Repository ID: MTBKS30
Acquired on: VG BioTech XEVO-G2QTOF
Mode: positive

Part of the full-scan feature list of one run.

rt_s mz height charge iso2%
93 230.138 1.3e2 - -
93 123.054 1.3e2 - -
93 265.112 1.2e2 - -
93 182.985 2.0e2 - -
93 151.037 1.5e2 - -
93 277.031 1.3e2 - -
94 142.086 4.2e2 - -
94 116.071 1.3e2 - -
94 143.957 1.2e2 - -
94 332.130 1.5e2 - -
94 278.120 1.3e2 - -
94 264.109 4.0e2 - -
94 346.126 3.2e2 - -
94 277.070 2.4e2 1 -
94 148.060 1.7e2 - -
94 302.070 1.7e2 - -
95 233.982 1.9e2 - -
95 120.064 1.3e2 - -
95 277.063 2.0e2 - -
95 110.010 1.4e2 - -
95 128.109 1.4e2 - -
95 138.058 1.6e2 - -
96 130.049 4.0e2 - -
96 189.095 2.5e2 - -
96 206.012 2.2e2 - -
96 242.065 1.7e2 - -
97 344.087 4.1e2 - -
97 178.086 2.5e2 - -
97 174.109 1.4e2 - -
97 186.951 1.3e2 - -
97 232.157 2.3e2 - -
97 211.058 1.8e2 - -
98 142.084 2.0e2 - -
98 128.105 1.4e2 - -
98 158.116 1.2e2 - -
98 98.983 2.2e2 - -
98 111.082 1.8e2 - -
98 118.941 1.5e2 - -
98 293.028 1.2e2 - -
100 344.094 4.8e2 - -
100 211.063 2.8e2 - -
100 292.021 2.6e2 - -
100 381.196 2.0e2 - -
100 135.945 1.7e2 - -
100 113.964 1.7e2 - -
100 163.939 1.4e2 - -
100 144.132 1.8e2 - -
100 115.039 1.5e2 - -
100 193.053 1.5e2 - -
101 128.951 3.4e2 - -
101 182.983 1.8e2 - -
101 202.947 1.7e2 - -
102 186.953 1.3e2 - -
102 232.153 2.3e2 - -
102 130.119 1.4e2 - -
102 153.043 5.0e2 - -
102 130.124 1.9e2 - -
103 130.965 5.0e2 - -
103 133.048 2.0e2 - -
103 190.071 1.2e2 - -
103 381.207 4.0e2 - -
103 127.036 2.8e2 - -
103 116.070 2.0e2 - -
103 174.113 2.0e2 - -
103 232.157 2.0e2 - -
103 202.954 1.8e2 - -
103 239.107 1.8e2 - -
104 292.026 5.0e2 - -
104 165.051 2.2e2 - -
104 293.024 1.5e2 - -
104 182.987 1.5e2 - -
104 172.059 1.4e2 - -
104 145.049 3.8e2 - -
104 111.079 3.4e2 - -
104 163.060 2.5e2 - -
104 163.125 1.6e2 - -
104 136.076 1.3e2 - -
105 182.081 6.8e2 - -
105 202.144 4.3e2 - -
105 127.038 3.4e2 - -
105 239.111 2.9e2 - -
105 336.049 2.2e2 - -
105 423.088 1.3e2 - -
106 228.122 2.5e2 - -
106 101.023 1.9e2 - -
106 321.095 1.4e2 - -
108 498.194 6.7e2 - -
108 93.069 5.7e2 - -
108 130.084 4.8e2 - -
108 480.205 2.9e2 - -
108 244.083 2.4e2 - -
108 464.220 2.0e2 - -
109 167.071 1.9e2 - -
109 103.053 1.8e2 - -
110 328.127 4.8e2 - -
110 273.182 4.6e2 - -
110 226.070 3.3e2 - -
110 307.085 1.7e2 - -
111 230.160 1.8e2 - -
111 177.065 1.6e2 - -
111 158.004 1.6e2 - -
111 98.061 1.4e2 - -
112 146.060 4.9e2 - -
112 86.097 4.3e2 - -
112 316.079 1.6e2 - -
112 198.071 1.5e2 - -
112 148.060 1.4e2 - -
113 206.101 6.3e2 - -
113 182.988 1.7e2 - -
113 146.160 1.6e2 - -
113 117.056 1.2e2 - -
114 259.078 5.0e2 - -
114 186.077 3.6e2 - -
114 182.985 2.9e2 - -
114 242.155 2.1e2 - -
114 156.065 1.8e2 - -
114 174.074 1.7e2 - -
114 230.164 1.5e2 - -
114 110.019 1.4e2 - -
114 99.081 1.4e2 - -
116 178.085 6.9e2 - -
116 202.177 3.0e2 - -
116 179.074 2.0e2 - -
116 200.130 1.6e2 - -
116 151.039 1.5e2 - -
116 192.101 1.4e2 - -
117 143.034 2.6e2 - -
117 176.129 2.2e2 - -
117 137.058 2.0e2 - -
117 169.049 1.9e2 - -
117 325.140 8.0e2 - -
117 146.164 7.4e2 - -
117 130.967 4.8e2 - -
117 129.054 3.3e2 - -
117 139.038 3.1e2 - -
117 411.071 2.0e2 - -
117 171.991 1.8e2 - -
117 218.136 1.4e2 - -
118 198.079 6.3e2 - -
118 325.135 3.8e2 - -
118 216.087 3.8e2 - -
118 346.115 3.3e2 - -
118 151.035 2.6e2 - -
118 313.086 2.1e2 - -
118 170.081 2.0e2 - -
118 514.226 1.3e2 - -
118 292.138 1.2e2 - -
119 184.061 6.3e2 - -
119 165.054 4.5e2 - -
119 291.083 3.3e2 - -
119 140.035 2.7e2 - -
119 137.061 2.3e2 - -
119 167.066 1.7e2 - -
120 211.061 6.9e2 - -
120 193.073 6.2e2 - -
120 291.088 2.5e2 - -
120 415.100 1.9e2 - -
120 150.058 1.9e2 - -
120 205.069 1.7e2 - -
120 260.102 1.6e2 - -
120 169.053 1.6e2 - -
120 169.977 1.4e2 - -
121 230.106 2.8e2 - -
121 323.122 2.3e2 - -
121 181.088 1.7e2 - -
122 353.133 5.5e2 - -
122 119.049 3.3e2 - -
122 147.065 2.6e2 - -
122 247.114 1.7e2 - -
122 411.057 1.3e2 - -
124 145.049 8.1e2 - -
124 319.047 6.8e2 - -
124 325.113 6.2e2 - -
124 85.027 4.2e2 - -
124 258.098 3.4e2 - -
124 423.144 3.3e2 - -
124 146.058 3.2e2 - -
124 282.155 3.0e2 - -
124 119.033 2.9e2 - -
124 97.028 2.2e2 - -
124 365.139 1.9e2 - -
124 85.066 1.9e2 - -
124 157.052 1.7e2 - -
125 127.038 5.2e2 - -
125 233.983 3.8e2 - -
125 227.092 2.5e2 - -
125 167.075 2.1e2 - -
125 109.028 2.0e2 - -
125 195.111 2.0e2 - -
125 172.094 1.6e2 - -
125 171.995 1.3e2 - -
126 163.058 4.3e2 - -
126 225.079 4.2e2 - -
126 433.231 2.7e2 - -
126 183.114 1.4e2 - -
127 530.189 5.1e2 - -
127 200.089 3.3e2 - -
127 195.069 5.7e2 - -
127 326.149 3.1e2 - -
127 386.148 2.2e2 - -
127 113.057 1.9e2 - -
127 209.045 1.8e2 - -
127 490.153 1.6e2 - -
127 306.154 1.5e2 - -
128 281.116 2.8e2 - -
128 142.126 2.7e2 - -
128 415.188 1.5e2 - -
128 195.065 4.9e2 - -
128 153.054 3.2e2 - -
128 140.070 2.1e2 - -
128 158.083 2.1e2 - -
128 349.087 2.0e2 - -
128 180.101 1.8e2 - -
128 336.108 1.5e2 - -
129 150.073 4.1e2 - -
129 130.969 3.0e2 - -
129 192.102 2.3e2 - -
129 254.140 2.0e2 - -
129 168.066 1.9e2 - -
129 169.052 1.9e2 - -
129 141.056 1.8e2 - -
129 337.086 1.8e2 - -
129 313.091 1.5e2 - -
129 138.090 5.7e2 - -
129 111.044 2.0e2 - -
129 259.129 1.9e2 - -
129 127.571 1.7e2 - -
129 143.071 1.4e2 - -
130 533.224 3.0e2 - -
130 131.070 3.0e2 - -
130 467.046 2.8e2 - -
130 373.110 2.2e2 - -
130 692.159 1.8e2 - -
130 353.080 1.4e2 - -
130 291.092 1.4e2 - -
130 155.032 1.3e2 - -
130 139.038 5.6e2 - -
130 411.070 5.4e2 - -
130 371.094 2.3e2 - -
130 179.066 2.1e2 - -
132 400.144 6.9e2 - -
132 158.080 2.5e2 - -
132 327.109 1.3e2 - -
133 130.965 4.5e2 - -
133 157.048 2.9e2 - -
133 169.977 2.4e2 - -
133 478.145 1.9e2 - -
133 181.054 1.5e2 - -
133 173.074 1.5e2 - -
133 373.197 3.7e2 - -
133 206.046 2.9e2 - -
133 249.119 2.0e2 - -
133 234.119 1.5e2 - -
133 157.083 1.3e2 - -
134 371.146 6.9e2 - -
134 190.146 5.0e2 - -
134 678.185 2.4e2 - -
134 291.080 2.1e2 - -
134 190.141 7.0e2 - -
134 392.183 2.9e2 - -
134 458.157 2.3e2 - -
134 198.079 2.2e2 - -
134 177.052 2.2e2 - -
134 139.074 1.7e2 - -
134 171.065 1.3e2 - -
135 297.112 7.0e2 1 -
135 191.070 6.4e2 - -
135 746.177 6.4e2 - -
135 163.075 5.1e2 - -
135 392.190 4.6e2 - -
135 145.051 4.5e2 - -
135 153.055 3.8e2 - -
135 315.125 3.4e2 - -
135 373.116 3.0e2 - -
135 107.048 2.7e2 - -
136 293.104 3.1e2 - -
136 203.075 2.0e2 - -
136 168.070 6.3e2 - -
136 203.083 3.7e2 - -
136 136.075 2.7e2 - -
136 97.027 2.4e2 - -
136 217.075 1.4e2 - -
137 530.189 7.8e2 - -
137 158.072 7.6e2 - -
137 121.084 7.0e2 - -
137 362.143 5.4e2 - -
137 192.068 5.1e2 - -
137 146.058 3.8e2 - -
137 514.229 2.5e2 - -
137 224.092 1.5e2 - -
137 347.136 1.2e2 - -
138 158.573 3.1e2 - -
138 142.085 2.5e2 - -
138 145.087 1.6e2 - -
138 341.123 6.8e2 - -
138 412.044 3.4e2 - -
138 182.984 2.4e2 - -
138 127.076 1.8e2 - -
138 423.196 1.6e2 - -
140 256.152 7.5e2 - -
140 221.083 6.6e2 - -
140 394.170 6.4e2 - -
140 188.036 6.3e2 - -
140 200.091 3.9e2 - -
140 431.065 2.2e2 - -
140 113.060 2.0e2 - -
140 358.087 1.9e2 - -
140 154.085 1.2e2 - -
141 109.065 3.7e2 - -
141 141.960 2.6e2 - -
141 305.071 2.3e2 - -
141 195.062 2.2e2 - -
141 133.029 2.0e2 - -
141 199.062 1.8e2 - -
142 164.070 3.7e2 - -
142 221.096 2.6e2 - -
142 328.122 1.7e2 - -
142 208.129 1.2e2 - -
142 661.246 1.2e2 - -
143 278.606 8.1e2 - -
143 252.072 3.3e2 - -
143 331.073 3.2e2 - -
143 345.100 2.6e2 - -
143 202.949 1.6e2 - -
143 320.171 7.2e2 - -
143 335.107 3.1e2 - -
143 362.132 1.2e2 - -
144 306.153 3.2e2 - -
144 361.094 2.4e2 - -
144 125.059 2.2e2 - -
144 344.107 2.1e2 - -
144 113.058 4.2e2 - -
144 130.967 3.8e2 - -
144 202.107 3.3e2 - -
144 171.065 2.8e2 - -
144 369.992 2.3e2 - -
144 127.071 2.2e2 - -
144 139.041 1.3e2 - -
145 183.067 3.5e2 - -
145 182.981 1.8e2 - -
145 127.110 1.4e2 - -
145 281.109 1.2e2 - -
146 201.076 3.0e2 - -
146 111.020 1.3e2 - -
147 692.164 8.0e2 1 -
147 177.053 6.2e2 - -
147 317.099 5.2e2 - -
147 113.962 2.1e2 - -
147 156.067 1.8e2 - -
149 158.081 3.1e2 - -
149 321.145 1.7e2 - -
149 127.076 1.5e2 - -
149 365.123 5.6e2 - -
149 691.192 4.2e2 - -
149 182.986 2.9e2 - -
149 157.048 1.6e2 - -
150 355.103 7.9e2 - -
150 171.102 4.5e2 - -
150 515.126 4.4e2 - -
150 274.102 4.0e2 - -
150 515.104 2.9e2 - -
150 321.174 2.6e2 - -
150 691.176 2.5e2 - -
150 341.061 2.4e2 - -
150 141.092 1.7e2 - -
150 706.175 1.5e2 - -
150 131.070 1.5e2 - -
150 727.212 1.4e2 - -
150 184.099 3.7e2 - -
150 194.117 2.2e2 - -
150 239.095 2.1e2 - -
150 171.992 1.7e2 - -
150 169.979 1.3e2 - -
151 219.049 2.4e2 - -
151 147.042 2.2e2 - -
152 178.052 3.0e2 - -
152 477.218 2.9e2 - -
152 224.093 2.0e2 - -
152 154.990 1.9e2 - -
152 232.152 7.7e2 - -
152 127.039 2.1e2 - -
152 393.174 1.7e2 - -
153 692.180 4.5e2 1 -
153 387.198 2.6e2 - -
153 145.047 2.0e2 - -
153 464.094 2.0e2 - -
153 259.078 1.6e2 - -
153 170.078 1.3e2 - -
153 342.214 6.3e2 - -
153 295.099 4.8e2 - -
153 209.154 4.5e2 - -
153 402.221 4.2e2 - -
153 706.264 2.8e2 - -
153 187.097 2.7e2 - -
153 163.060 1.6e2 - -
153 138.090 1.6e2 - -
153 153.092 1.4e2 - -
154 135.102 4.6e2 - -
154 423.188 4.4e2 - -
154 121.064 3.0e2 - -
